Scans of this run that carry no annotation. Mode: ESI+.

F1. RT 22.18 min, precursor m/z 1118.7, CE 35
strong (>30%): 371.0 681.4 956.6 1054.9

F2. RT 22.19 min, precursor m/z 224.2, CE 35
strong (>30%): 183.1 197.0 207.1
medium (5-30%): 159.1 161.2 166.9 182.4 189.0 196.0 206.0 208.2
weak (<5%): 123.1 151.4 153.3 159.8 179.1 181.1 187.0 198.0 198.9 201.0 202.4

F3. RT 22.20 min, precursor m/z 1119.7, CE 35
strong (>30%): 823.2 828.9 939.5 957.2 1101.2
medium (5-30%): 1058.7

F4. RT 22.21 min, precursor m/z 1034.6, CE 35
strong (>30%): 1016.5
medium (5-30%): 416.5 578.4 902.5
weak (<5%): 398.3 560.6 872.5 884.5 1017.5

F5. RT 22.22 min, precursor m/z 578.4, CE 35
strong (>30%): 560.4
medium (5-30%): 255.2
weak (<5%): 273.4 561.4

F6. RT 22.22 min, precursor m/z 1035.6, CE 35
strong (>30%): 1017.5
medium (5-30%): 417.4 903.5
weak (<5%): 398.4 399.4 416.4 561.4 578.4 579.4 873.6 885.6 1018.3

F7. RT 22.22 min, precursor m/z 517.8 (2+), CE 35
strong (>30%): 371.1 403.1 403.7 415.2 473.3 474.2 488.2 499.1 702.5
medium (5-30%): 159.2 193.1 233.1 255.1 265.2 369.2 380.3 396.3 410.3 440.3 484.0 509.2 596.3

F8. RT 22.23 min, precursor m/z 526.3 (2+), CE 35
strong (>30%): 578.4
medium (5-30%): 295.1 325.1 416.5 456.7
weak (<5%): 163.1 240.8 259.0 324.4 436.0 436.7 494.2 508.8 560.6 579.0

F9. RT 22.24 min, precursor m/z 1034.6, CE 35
strong (>30%): 1016.5
medium (5-30%): 416.4 578.4 902.5
weak (<5%): 380.5 398.4 560.6 872.5 884.6 1017.4

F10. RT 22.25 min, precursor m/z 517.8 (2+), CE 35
strong (>30%): 166.1 189.3 261.1 453.0 473.2 480.6 488.2 495.4 499.2 614.6
medium (5-30%): 225.1 346.3 356.5 384.0 395.2 412.3 432.6 455.2 471.1 487.1 504.8 533.2

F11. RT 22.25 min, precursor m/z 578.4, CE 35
strong (>30%): 560.4
medium (5-30%): 255.2
weak (<5%): 273.3 435.3 561.5

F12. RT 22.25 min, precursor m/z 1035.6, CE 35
strong (>30%): 1017.5
weak (<5%): 398.4 399.5 416.4 417.4 560.6 561.5 578.4 579.6 873.5 903.7 1018.2

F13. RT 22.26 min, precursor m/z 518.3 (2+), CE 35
strong (>30%): 193.0 195.1 308.1 310.3 312.1 341.2 371.1 428.3 437.2 453.0 474.2 488.4 491.2 500.2 501.2 548.6 739.2 813.5
medium (5-30%): 279.1 440.0 475.2 835.5

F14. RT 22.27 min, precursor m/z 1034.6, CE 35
strong (>30%): 1016.5
medium (5-30%): 416.4 902.6
weak (<5%): 398.4 560.4 578.5 872.5 1017.5

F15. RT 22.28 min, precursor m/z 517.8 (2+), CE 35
strong (>30%): 198.9 234.2 354.7 358.4 371.3 380.9 397.9 401.1 429.2 436.1 440.7 449.3 473.7 499.4 507.5 738.8
medium (5-30%): 226.1 396.0 436.9 443.2 489.2 500.9

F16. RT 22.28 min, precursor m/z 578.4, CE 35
strong (>30%): 560.4
medium (5-30%): 255.2 561.4
weak (<5%): 273.3 435.3

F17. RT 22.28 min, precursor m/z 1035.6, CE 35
strong (>30%): 1017.5
weak (<5%): 398.5 399.4 416.4 417.5 578.5 579.5 873.4 902.8 903.5 1018.6

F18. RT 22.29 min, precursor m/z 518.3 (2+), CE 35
strong (>30%): 308.2 364.5 370.9 389.2 433.3 466.7 483.2 487.3 492.5 495.1 500.2 501.2 618.8 702.1
medium (5-30%): 179.0 267.0 270.1 292.2 296.3 302.5 502.3 846.9

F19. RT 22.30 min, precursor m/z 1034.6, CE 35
strong (>30%): 1016.5
medium (5-30%): 416.4 902.5
weak (<5%): 398.4 560.4 578.5 872.4 884.3 1017.5

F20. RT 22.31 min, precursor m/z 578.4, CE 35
strong (>30%): 560.4
medium (5-30%): 255.2 561.5
weak (<5%): 273.3 549.5 569.2

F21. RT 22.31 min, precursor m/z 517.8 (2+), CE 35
strong (>30%): 247.2 308.1 396.2 468.7 499.3 500.4
medium (5-30%): 269.2 335.4 363.1 371.3 427.4 435.1 473.5 479.8 481.2 493.3 508.1 645.9 697.2 710.0 768.5 819.3

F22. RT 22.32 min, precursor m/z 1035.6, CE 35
strong (>30%): 1017.4
weak (<5%): 398.4 399.5 416.4 417.5 578.5 579.5 873.4 885.4 903.6 1018.6

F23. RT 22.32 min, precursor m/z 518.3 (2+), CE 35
strong (>30%): 308.1 500.1
medium (5-30%): 160.0 164.8 206.3 215.2 333.2 371.1 384.9 389.1 406.5 422.4 427.6 429.2 437.0 458.7 474.0 485.2 499.3 548.9 642.3 711.4

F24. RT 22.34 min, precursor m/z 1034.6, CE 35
strong (>30%): 1016.5
medium (5-30%): 416.4 578.5 902.6
weak (<5%): 380.4 398.5 560.3 872.4 884.5 1017.6

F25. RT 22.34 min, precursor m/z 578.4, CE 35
strong (>30%): 560.5
medium (5-30%): 255.3 549.5 561.4
weak (<5%): 273.4 367.4 521.1 547.3 548.7 569.3 570.0

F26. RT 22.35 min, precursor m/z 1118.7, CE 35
strong (>30%): 861.1 1100.6

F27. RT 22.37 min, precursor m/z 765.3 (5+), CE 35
strong (>30%): 923.4 927.8
medium (5-30%): 736.9 739.3 742.4 890.8 895.2 899.1 899.8 903.1 916.0 916.7 919.1 920.6 930.9 1161.3 1164.6 1165.5 1193.0 1198.6 1199.3 1202.2

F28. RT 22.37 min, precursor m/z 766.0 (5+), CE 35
strong (>30%): 923.6 928.1
medium (5-30%): 742.5 895.3 899.5 900.3 902.7 903.5 916.4 919.0 919.8 921.0 927.3 930.9 1165.2 1166.0 1193.4 1198.7 1199.5
weak (<5%): 738.9 912.4 1202.7

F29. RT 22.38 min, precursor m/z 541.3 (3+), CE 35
strong (>30%): 736.5
medium (5-30%): 491.4 509.7 525.6 680.1
weak (<5%): 453.7 456.3 482.0 497.8 498.4 582.8 626.3 737.6

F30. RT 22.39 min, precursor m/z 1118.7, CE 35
strong (>30%): 1100.7
medium (5-30%): 972.2 1032.2

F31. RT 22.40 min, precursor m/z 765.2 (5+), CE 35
strong (>30%): 923.3 927.7 928.3
medium (5-30%): 736.7 739.0 742.4 895.1 899.4 903.0 919.3 920.9 924.0 930.5 931.2 1159.3 1161.4 1164.7 1165.5 1188.3 1193.0 1199.0 1202.4

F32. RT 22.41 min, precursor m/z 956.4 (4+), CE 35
strong (>30%): 927.7 1236.6
medium (5-30%): 899.3 918.9 920.7 923.4 1165.2 1193.1 1198.8 1203.4 1230.7
weak (<5%): 914.8 916.2 1149.6 1161.2 1187.3 1188.3 1202.2 1225.0 1227.5 1239.9 1240.9

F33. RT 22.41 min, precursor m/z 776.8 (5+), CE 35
strong (>30%): 928.3 937.5 942.0
medium (5-30%): 750.2 899.4 904.8 909.2 913.4 933.2 1198.8
weak (<5%): 746.7 890.6 902.4 914.1 924.1 925.9 929.8 930.6 934.6 938.7 944.5 1192.5

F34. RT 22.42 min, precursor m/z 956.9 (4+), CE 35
strong (>30%): 1236.8
medium (5-30%): 920.9 923.3 927.8 928.4 1149.7 1165.6 1193.6 1198.8 1199.7 1203.7 1226.0 1230.8 1231.5 1236.1 1237.6 1240.4
weak (<5%): 899.8 924.0 1187.4 1192.7 1227.2

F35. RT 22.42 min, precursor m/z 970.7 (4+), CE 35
strong (>30%): 937.8 942.1 1198.8 1217.9 1237.0 1255.4 1256.0
medium (5-30%): 928.3 932.8 933.5 937.1 1161.8 1184.5 1193.0 1199.5 1203.7 1212.1 1231.8 1237.7 1244.4 1249.6 1250.4

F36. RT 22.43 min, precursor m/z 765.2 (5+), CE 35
strong (>30%): 923.5 927.9
medium (5-30%): 736.9 895.2 899.2 899.8 903.1 916.5 919.0 920.3 921.1 930.8 1159.4 1164.9 1165.7 1193.3 1198.9 1202.7
weak (<5%): 738.9 874.3 1161.0 1187.7

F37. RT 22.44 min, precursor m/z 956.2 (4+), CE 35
strong (>30%): 928.1 1198.8 1236.6
medium (5-30%): 920.8 923.4 927.4 1165.3 1187.6 1192.9 1193.6 1199.4 1203.5 1204.2 1227.0 1230.5 1231.3 1237.3
weak (<5%): 899.6 916.5 919.0 924.2 1179.9

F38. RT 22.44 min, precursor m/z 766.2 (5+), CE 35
strong (>30%): 923.8 928.1
medium (5-30%): 895.4 899.8 903.2 919.2 921.1 922.9 927.3 930.7 931.4 1165.6 1198.9 1202.4
weak (<5%): 735.5 739.1 742.4 899.0 916.7 920.0 1193.5 1199.6

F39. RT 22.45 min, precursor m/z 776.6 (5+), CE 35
strong (>30%): 928.3 937.6 942.1
medium (5-30%): 746.8 750.3 905.0 909.4 923.9 930.6 933.3 1198.8
weak (<5%): 744.7 753.9 898.9 913.2 916.2 929.9 934.8 937.0 944.4 1161.2 1165.5

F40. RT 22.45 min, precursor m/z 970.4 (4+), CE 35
strong (>30%): 937.5 1255.9
medium (5-30%): 930.7 932.8 933.4 935.1 941.8 942.5 1193.1 1198.6 1199.3 1203.4 1204.1 1211.8 1217.7 1218.4 1237.4 1244.0 1249.7 1255.1
weak (<5%): 1212.5 1250.6

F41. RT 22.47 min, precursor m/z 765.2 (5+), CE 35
strong (>30%): 923.5 927.9
medium (5-30%): 736.8 739.4 742.3 742.9 895.1 899.7 902.9 916.7 919.2 921.1 922.9 930.7 1165.0 1165.7 1199.0 1202.5
weak (<5%): 1159.8 1160.9 1192.9 1199.6

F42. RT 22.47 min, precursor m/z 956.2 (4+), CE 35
strong (>30%): 927.8 1198.8 1236.8
medium (5-30%): 899.6 918.8 920.7 923.4 1164.9 1193.6 1199.5 1203.6 1231.0 1236.1
weak (<5%): 916.3 919.5 1224.9 1225.6 1226.8 1227.6 1230.2 1237.9 1240.4

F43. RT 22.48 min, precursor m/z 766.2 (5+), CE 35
strong (>30%): 923.4 927.7 928.3
medium (5-30%): 737.2 742.6 891.2 895.2 899.2 900.1 903.0 903.7 916.6 919.5 920.7 921.5 924.1 930.8 931.7 1165.4 1199.0 1200.0 1202.3

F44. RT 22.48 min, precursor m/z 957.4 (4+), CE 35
strong (>30%): 928.0 1199.3 1237.0 1237.7
medium (5-30%): 919.4 921.3 923.5 924.2 928.8 1161.7 1165.3 1165.9 1193.5 1200.0 1203.8 1225.4 1226.4 1231.1 1232.0
weak (<5%): 1194.1 1204.6 1241.6

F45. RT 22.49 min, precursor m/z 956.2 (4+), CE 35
strong (>30%): 927.6 1198.7 1236.5
medium (5-30%): 918.8 920.5 923.3 1165.0 1192.9 1202.2 1203.4 1230.5 1240.5
weak (<5%): 892.0 899.3 916.2 1159.1 1161.0 1187.6 1221.8 1226.9 1235.8 1332.4

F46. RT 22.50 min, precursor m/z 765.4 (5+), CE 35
strong (>30%): 923.4 927.8
medium (5-30%): 737.0 895.0 899.5 903.0 916.4 919.0 920.8 930.8 1159.5 1164.8 1165.6 1198.9 1202.4
weak (<5%): 738.9 871.2 885.5 914.7 1155.2 1192.7 1193.5

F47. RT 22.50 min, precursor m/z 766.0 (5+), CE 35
strong (>30%): 923.3 924.0 927.6 928.3
medium (5-30%): 737.1 742.5 895.2 899.3 900.0 902.2 903.1 903.8 918.8 919.5 920.6 931.1 1161.7 1164.6 1165.3 1166.0 1199.1 1202.3

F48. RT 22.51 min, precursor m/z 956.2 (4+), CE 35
strong (>30%): 927.8 1199.1 1230.8 1236.4 1237.0
medium (5-30%): 912.1 916.8 919.0 920.8 923.4 924.1 1149.4 1161.2 1165.0 1165.7 1192.9 1193.6 1198.0 1203.2 1204.0 1231.5 1240.6

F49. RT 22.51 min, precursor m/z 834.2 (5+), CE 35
strong (>30%): 1013.9
medium (5-30%): 802.6 805.8 807.8 811.3 981.1 985.3 985.9 988.9 1004.8 1009.5 1302.6
weak (<5%): 696.0 752.3 793.7 960.1 976.5 1002.3 1005.6 1006.4 1014.7 1279.7

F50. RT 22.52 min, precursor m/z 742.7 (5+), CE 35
strong (>30%): 899.7
medium (5-30%): 719.9 871.5 890.8 892.6 895.1 895.8 899.0
weak (<5%): 711.0 714.5 716.4 864.4 866.9 870.9 882.0 888.4 891.5 1110.8 1142.5 1150.0 1156.0 1161.1

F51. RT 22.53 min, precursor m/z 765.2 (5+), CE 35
strong (>30%): 899.5 923.6 927.4 928.1
medium (5-30%): 736.9 739.0 742.3 894.9 900.2 902.6 903.3 916.4 919.1 920.7 923.0 930.7 1159.8 1165.5 1198.7 1199.5 1202.1 1202.8

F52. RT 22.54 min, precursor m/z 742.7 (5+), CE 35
strong (>30%): 899.6
medium (5-30%): 716.4 720.0 871.1 871.7 892.6 895.5 899.0
weak (<5%): 714.0 714.6 862.0 866.9 884.0 886.5 888.4 890.5 891.2 894.7 901.4 1142.0 1150.3 1161.4

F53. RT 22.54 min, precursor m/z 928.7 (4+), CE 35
strong (>30%): 899.6 1198.8 1199.6
medium (5-30%): 888.2 890.9 892.7 894.9 895.6 1149.5 1155.4 1160.8 1161.7 1187.2 1192.9 1193.6
weak (<5%): 871.3 1117.9 1150.2 1156.3 1188.1 1189.1 1194.6

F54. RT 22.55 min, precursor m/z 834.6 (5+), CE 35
strong (>30%): 1013.8 1014.5
medium (5-30%): 696.0 752.5 794.2 802.6 804.1 807.5 808.3 811.4 957.2 981.1 985.7 989.3 1005.1 1006.1 1009.2 1009.9 1016.2 1302.7
weak (<5%): 805.9 1196.5

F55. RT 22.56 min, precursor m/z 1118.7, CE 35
strong (>30%): 791.8 901.2 956.9 971.1 1001.7 1060.2 1068.3 1101.0
medium (5-30%): 704.1

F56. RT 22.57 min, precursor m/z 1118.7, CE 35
strong (>30%): 331.0 646.7 794.2 1063.8

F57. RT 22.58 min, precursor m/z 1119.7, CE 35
strong (>30%): 962.6 1068.7 1087.4 1103.0
medium (5-30%): 490.7 547.2 1021.5 1101.2

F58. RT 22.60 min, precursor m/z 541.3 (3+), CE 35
strong (>30%): 736.5
medium (5-30%): 491.3 509.6 525.6
weak (<5%): 482.0 497.7 582.7 626.4 680.0 737.5

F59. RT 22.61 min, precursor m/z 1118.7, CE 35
strong (>30%): 1068.8 1101.2

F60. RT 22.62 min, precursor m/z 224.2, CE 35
strong (>30%): 160.8 181.6 183.0 196.0 197.0 202.6 206.0 207.1
medium (5-30%): 71.7 144.0 154.1 159.0 168.1 178.2 180.2 187.1 188.0 190.0 201.0 203.5 208.1 210.2

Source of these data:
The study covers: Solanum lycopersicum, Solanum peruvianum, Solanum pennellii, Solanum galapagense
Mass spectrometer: LTQ-FT (Thermo Fisher Scientific)
Sample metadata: tissue: fruit; cultivar: Furikoma; organism: Solanum lycopersicum
Title: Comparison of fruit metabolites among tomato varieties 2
